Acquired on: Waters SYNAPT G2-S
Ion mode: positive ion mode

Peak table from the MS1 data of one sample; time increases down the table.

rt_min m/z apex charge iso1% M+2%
7.96 108.012 1.2e4 - - -
7.96 163.978 9.8e3 - - -
7.96 398.029 9.0e3 - - -
7.96 523.044 5.3e3 - - -
7.96 769.363 4.7e3 - - -
7.96 415.999 4.4e3 - - -
7.96 148.004 4.2e3 - - -
7.96 565.239 3.1e3 1 38 -
7.96 505.271 2.9e3 - - -
7.96 318.191 2.7e3 - - -
7.96 656.295 2.6e3 - - -
7.96 310.973 1.6e3 - - -
7.96 315.231 1.6e3 - - -
7.96 807.319 1.1e3 - - -
7.96 486.502 1.1e3 - - -
7.96 189.018 1.1e3 - - -
7.96 297.221 9.8e2 - - -
7.96 154.050 9.5e2 - - -
7.96 516.295 7.8e2 - - -
7.96 536.160 7.4e2 - - -
7.96 541.261 6.1e2 - - -
8.02 157.098 6.2e3 - - -
8.02 208.170 4.9e3 1 12 -
8.02 428.188 4.4e3 1 43 -
8.02 178.144 2.4e3 - - -
8.02 361.365 2.1e3 - - -
8.02 242.158 1.4e3 - - -
8.02 264.124 1.1e3 - - -
8.02 551.222 1.1e3 - - -
8.02 271.203 9.1e2 - - -
8.02 147.992 8.3e2 - - -
8.02 148.096 8.1e2 - - -
8.02 306.307 7.2e2 - - -
8.02 489.315 7.1e2 - - -
8.08 592.367 5.6e3 - - -
8.08 270.133 5.6e3 - - -
8.08 305.124 2.2e3 - - -
8.08 439.100 2.0e3 - - -
8.08 761.217 1.8e3 1 54 -
8.08 212.103 1.5e3 - - -
8.08 721.502 9.4e2 - - -
8.16 233.063 6.8e3 - - -
8.16 146.044 4.0e3 - - -
8.16 344.032 3.5e3 - - -
8.16 366.902 2.7e3 - - -
8.16 591.308 2.5e3 - - -
8.16 660.891 1.8e3 - - -
8.16 260.074 1.6e3 - - -
8.16 124.025 1.5e3 - - -
8.16 527.873 1.5e3 - - -
8.16 549.266 1.1e3 - - -
8.16 768.351 1.1e3 - - -
8.16 706.354 1.1e3 - - -
8.16 478.266 1.1e3 - - -
8.16 447.248 7.0e2 - - -
8.22 364.904 1.0e4 - - -
8.22 348.930 8.0e3 - - -
8.22 511.899 5.6e3 - - -
8.22 495.925 5.0e3 - - -
8.22 261.048 4.8e3 - - -
8.22 591.315 4.8e3 - - -
8.22 674.869 4.8e3 - - -
8.22 332.956 4.7e3 - - -
8.22 658.895 4.5e3 - - -
8.22 245.074 4.1e3 - - -
8.22 571.303 3.9e3 - - -
8.22 642.921 3.7e3 - - -
8.22 821.864 3.3e3 - - -
8.22 281.050 2.9e3 - - -
8.22 565.393 2.9e3 - - -
8.22 805.892 2.7e3 - - -
8.22 479.952 2.5e3 - - -
8.22 463.146 2.1e3 - - -
8.22 676.868 2.1e3 - - -
8.22 620.930 1.9e3 - - -
8.22 513.896 1.9e3 - - -
8.22 837.835 1.8e3 - - -
8.22 141.066 1.8e3 - - -
8.22 201.161 1.7e3 - - -
8.22 319.139 1.6e3 - - -
8.22 690.845 1.4e3 - - -
8.22 739.201 1.4e3 - - -
8.22 767.928 1.1e3 - - -
8.22 590.347 9.6e2 - - -
8.31 185.960 9.0e3 - - -
8.31 182.081 8.3e3 - - -
8.31 118.065 6.8e3 - - -
8.31 469.182 5.9e3 - - -
8.31 134.118 3.9e3 - - -
8.31 137.060 3.5e3 - - -
8.31 453.208 2.8e3 - - -
8.31 641.294 1.3e3 - - -
8.31 187.957 1.0e3 - - -
8.31 644.921 9.5e2 - - -
8.37 191.107 7.2e3 - - -
8.37 151.076 7.2e3 - - -
8.37 301.150 5.5e3 - - -
8.37 163.969 5.4e3 - - -
8.37 271.168 5.4e3 - - -
8.37 609.265 5.0e3 - - -
8.37 255.145 3.9e3 - - -
8.37 611.341 3.7e3 - - -
8.37 833.011 3.4e3 - - -
8.37 473.934 3.3e3 - - -
8.37 169.986 3.3e3 - - -
8.37 310.964 2.6e3 - - -
8.37 489.909 2.4e3 - - -
8.37 457.960 2.1e3 - - -
8.37 326.941 1.4e3 - - -
8.45 117.102 1.2e4 - - -
8.45 163.978 1.0e4 - - -
8.45 789.045 1.0e4 - - -
8.45 108.011 8.8e3 - - -
8.45 539.019 8.1e3 - - -
8.45 273.017 5.8e3 - - -
8.45 148.004 4.3e3 - - -
8.45 833.239 3.9e3 - - -
8.45 834.238 3.8e3 - - -
8.45 435.981 2.8e3 - - -
8.51 482.199 1.3e4 - - -
8.51 205.068 1.3e4 - - -
8.51 246.181 1.2e4 - - -
8.51 191.139 1.1e4 - - -
8.51 375.223 9.2e3 1 18 -
8.51 132.102 8.4e3 - - -
8.51 421.184 7.4e3 - - -
8.51 366.213 6.1e3 - - -
8.51 148.097 5.8e3 - - -
8.51 212.128 5.7e3 - - -
8.51 341.122 5.2e3 - - -
8.51 426.174 5.1e3 - - -
8.51 523.045 4.9e3 - - -
8.51 505.775 4.6e3 2 76 -
8.51 411.165 4.5e3 - - -
8.51 294.154 4.5e3 - - -
8.51 452.188 4.3e3 - - -
8.51 385.148 3.8e3 - - -
8.51 455.283 3.6e3 - - -
8.51 405.210 3.4e3 - - -
8.51 571.836 3.1e3 - - -
8.51 688.318 2.9e3 - - -
8.57 206.102 1.3e4 - - -
8.57 797.414 9.6e3 1 51 -
8.57 371.132 9.2e3 - - -
8.57 188.092 7.2e3 - - -
8.57 308.090 7.0e3 - - -
8.57 472.179 6.5e3 - - -
8.57 835.373 6.5e3 - - -
8.57 299.137 6.1e3 - - -
8.57 767.347 4.9e3 - - -
8.57 217.119 4.2e3 - - -
8.57 381.154 2.7e3 - - -
8.57 158.081 2.6e3 - - -
8.57 524.368 2.6e3 - - -
8.57 470.259 2.4e3 - - -
8.57 513.211 2.4e3 - - -
8.57 497.341 2.1e3 - - -
8.66 419.141 1.2e4 - - -
8.66 617.360 1.2e4 - - -
8.66 310.128 1.2e4 1 30 -
8.66 403.167 9.8e3 - - -
8.66 292.117 7.3e3 - - -
8.66 717.319 7.2e3 - - -
8.66 283.126 7.2e3 - - -
8.66 504.238 6.4e3 - - -
8.66 412.160 5.6e3 - - -
8.66 359.263 5.2e3 - - -
8.66 640.269 4.9e3 - - -
8.66 475.169 4.7e3 - - -
8.66 483.219 4.5e3 - - -
8.66 551.316 4.1e3 - - -
8.66 448.256 3.9e3 - - -
8.66 796.905 3.9e3 - - -
8.66 184.073 3.7e3 - - -
8.66 355.158 3.2e3 - - -
8.66 625.295 3.1e3 - - -
8.66 282.154 2.2e3 - - -
8.72 391.100 9.3e3 - - -
8.72 576.235 7.8e3 - - -
8.72 407.075 6.2e3 - - -
8.72 430.301 5.8e3 - - -
8.72 291.069 5.1e3 - - -
8.72 367.137 5.0e3 - - -
8.72 539.222 4.4e3 - - -
8.72 560.308 4.3e3 - - -
8.72 401.143 3.8e3 - - -
8.72 468.185 3.6e3 - - -
8.72 126.055 2.1e3 - - -
8.80 486.320 1.1e4 - - -
8.80 442.169 1.0e4 - - -
8.80 130.086 9.6e3 - - -
8.80 342.139 8.8e3 - - -
8.80 162.076 6.8e3 - - -
8.80 641.346 6.7e3 - - -
8.80 592.208 6.1e3 - - -
8.80 196.096 5.5e3 - - -
8.80 429.160 4.8e3 - - -
8.80 385.111 4.3e3 - - -
8.80 518.319 4.3e3 - - -
8.80 182.080 4.2e3 - - -
